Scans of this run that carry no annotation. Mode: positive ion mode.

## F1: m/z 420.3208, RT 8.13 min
86.099 1
162.946 15
180.957 3
184.073 5
222.016 5
264.269 9
268.990 4
288.201 2
309.044 2
313.002 3
313.021 2
325.041 3
343.057 3
402.366 1
411.313 31
411.814 10
420.320 100

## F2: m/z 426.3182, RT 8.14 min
86.099 1
100.111 1
100.121 2
123.121 1
136.930 2
162.945 12
166.060 1
184.076 2
222.020 4
240.024 2
262.251 4
264.270 9
321.208 2
354.866 1
417.314 9
417.824 1
426.318 100

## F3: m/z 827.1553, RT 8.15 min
184.072 100
640.600 29
764.592 28
809.688 5
823.671 12
827.157 43

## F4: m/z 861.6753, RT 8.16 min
184.073 2
522.846 1
523.335 1
542.324 1
640.599 2
641.609 1
678.552 2
678.614 6
681.657 2
699.671 2
764.592 6
765.592 1
801.554 1
802.112 3
802.541 4
802.608 11
802.673 1
821.152 1
823.666 11
824.665 5
831.648 7
832.147 8
861.670 100

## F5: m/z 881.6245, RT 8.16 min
640.598 8
764.593 21
823.666 65
881.624 100

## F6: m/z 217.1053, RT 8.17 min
98.975 27
98.985 4
116.982 6
156.983 11
157.016 6
173.080 11
217.104 100

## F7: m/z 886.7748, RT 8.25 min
86.097 4
125.000 1
184.073 12
198.088 2
506.349 1
602.478 1
643.611 1
703.553 1
742.539 1
766.602 1
767.493 1
767.601 1
801.677 1
815.678 2
815.704 2
823.653 2
824.660 2
825.675 1
826.554 1
826.573 1
826.588 1
826.670 6
827.559 1
827.583 2
827.633 1
845.645 1
886.772 100

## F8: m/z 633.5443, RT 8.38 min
252.267 5
253.271 1
264.268 32
265.272 24
282.278 4
283.283 3
369.392 2
531.413 2
601.352 3
601.555 3
603.622 4
615.623 15
633.540 100

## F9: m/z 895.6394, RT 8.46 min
654.615 19
778.607 29
810.596 3
837.679 60
895.637 100

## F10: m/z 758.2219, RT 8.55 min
147.064 2
149.044 1
184.073 3
207.031 1
221.084 4
266.998 1
281.051 19
295.103 1
299.061 4
326.965 1
341.018 8
355.070 7
359.028 1
415.036 7
429.088 11
503.107 16
758.221 100

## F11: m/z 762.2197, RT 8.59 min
184.073 47
281.050 3
282.051 3
283.048 7
343.013 3
417.035 2
431.085 4
432.088 2
433.087 3
505.107 4
506.111 3
507.106 5
762.220 100

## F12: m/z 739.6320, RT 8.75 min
59.063 5
335.218 1
371.189 1
556.509 8
596.734 1
603.461 2
652.657 1
680.496 11
703.557 2
709.557 1
721.697 1
722.666 1
737.259 1
739.628 100

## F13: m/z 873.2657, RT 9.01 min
59.062 8
184.076 1
589.481 1
617.502 1
709.378 1
709.399 1
786.598 6
813.438 2
813.450 1
815.607 1
838.702 2
855.640 4
856.710 2
870.463 1
873.264 100

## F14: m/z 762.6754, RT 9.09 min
100.113 11
184.072 100
762.673 67

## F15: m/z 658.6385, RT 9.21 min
360.351 22
640.629 100
658.646 11

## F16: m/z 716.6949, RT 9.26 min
59.063 73
165.166 6
184.074 13
356.968 18
369.351 10
374.983 9
609.258 52
652.645 6
698.672 33
699.539 6
699.582 100
714.401 25

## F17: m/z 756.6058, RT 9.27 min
337.240 20
355.251 6
397.292 2
696.584 35
756.605 100

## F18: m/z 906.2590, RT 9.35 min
221.084 4
281.051 4
295.103 2
299.062 1
341.019 5
355.071 15
359.029 1
415.037 1
429.089 22
503.109 2
889.232 1
906.261 100

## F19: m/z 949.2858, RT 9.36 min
59.063 5
184.072 1
355.067 1
429.096 1
624.623 1
648.512 1
749.513 1
867.707 1
889.437 1
889.622 1
896.516 1
906.715 1
906.763 2
932.786 1
949.284 100

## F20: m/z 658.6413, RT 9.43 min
227.203 2
599.060 5
623.416 1
640.609 1
640.643 6
641.475 12
658.644 100

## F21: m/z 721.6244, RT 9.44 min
59.062 11
184.078 2
327.234 1
345.240 1
397.273 2
397.292 1
451.218 4
580.539 4
595.335 3
643.695 1
661.569 1
713.584 4
719.152 1
721.623 100

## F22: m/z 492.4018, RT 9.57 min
101.114 6
102.128 100
128.954 4
147.119 4
307.109 24
363.171 60
379.167 7
407.926 10
414.803 14
419.230 5
419.240 24
432.092 20
436.247 5
475.297 85

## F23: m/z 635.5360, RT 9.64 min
175.147 1
267.192 13
369.352 1
575.479 1
575.574 3
585.604 1
600.622 1
603.603 2
617.621 1
618.425 3
618.634 1
633.482 2
635.537 100

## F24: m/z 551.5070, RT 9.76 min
69.075 1
239.239 3
491.250 5
534.529 1
534.549 1
551.504 100

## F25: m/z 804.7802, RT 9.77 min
184.073 2
284.295 3
413.268 4
414.270 3
504.513 4
505.427 3
507.442 4
509.458 2
522.526 39
531.439 3
533.459 4
535.470 2
540.536 12
545.457 3
547.474 6
548.536 3
561.488 10
563.506 3
573.485 2
575.504 25
744.629 3
786.771 14
804.780 100

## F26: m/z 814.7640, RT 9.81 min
184.073 7
185.075 1
530.492 1
544.505 1
812.142 1
814.761 100

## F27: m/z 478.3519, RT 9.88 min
88.077 13
88.113 100
478.349 6

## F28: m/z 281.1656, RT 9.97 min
122.030 6
149.023 65
150.027 85
151.028 100
161.030 4
207.090 11

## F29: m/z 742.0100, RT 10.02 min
184.073 1
577.851 26
659.928 12
707.509 1
742.008 100

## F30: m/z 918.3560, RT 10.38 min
612.886 27
613.891 100
614.897 32
918.351 84

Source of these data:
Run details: run type: pooled QC
Data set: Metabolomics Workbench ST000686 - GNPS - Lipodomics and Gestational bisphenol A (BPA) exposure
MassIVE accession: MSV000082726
